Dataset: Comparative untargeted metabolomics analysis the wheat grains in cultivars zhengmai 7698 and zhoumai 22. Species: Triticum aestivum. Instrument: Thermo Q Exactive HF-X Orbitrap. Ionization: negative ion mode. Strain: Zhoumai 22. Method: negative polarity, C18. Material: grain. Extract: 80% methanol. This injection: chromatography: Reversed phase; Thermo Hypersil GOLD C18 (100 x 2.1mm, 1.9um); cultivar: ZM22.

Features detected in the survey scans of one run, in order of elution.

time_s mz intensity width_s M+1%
686 693.451 1.7e6 18 -
686 848.814 1.7e6 9 -
686 114.933 1.4e6 53 -
687 439.238 2.2e6 5 25
687 560.886 1.9e6 14 27
688 712.839 5.9e6 12 16
688 780.827 3.2e6 11 18
688 696.470 2.7e6 22 -
688 712.647 1.8e6 17 57
688 443.353 1.5e6 5 -
689 644.852 9.7e6 14 13
689 492.899 2.7e6 14 -
689 694.636 1.4e6 32 -
689 910.785 1.4e6 10 -
690 424.912 3.5e6 21 -
690 130.965 1.3e6 7 -
691 577.868 1.8e6 18 -
692 842.797 2.7e6 13 -
692 174.940 1.4e6 6 -
693 599.321 4.6e6 7 33
693 113.925 2.2e6 40 -
693 144.922 2.2e6 25 -
693 174.948 4.1e6 10 -
693 444.882 1.9e6 22 -
694 774.810 5.2e6 15 -
694 554.870 3.3e6 21 -
694 622.857 2.0e6 16 28
695 836.780 4.6e6 15 19
695 742.539 3.3e6 21 43
695 904.768 2.3e6 14 20
695 743.488 3.1e6 19 -
695 868.467 1.7e6 20 46
695 640.838 1.4e6 24 -
695 642.828 1.4e6 16 -
697 174.911 2.1e6 7 -
697 736.493 7.3e6 13 47
697 174.997 2.7e6 11 -
697 639.838 2.4e6 20 -
697 574.839 2.2e6 16 -
697 709.482 1.5e6 31 -
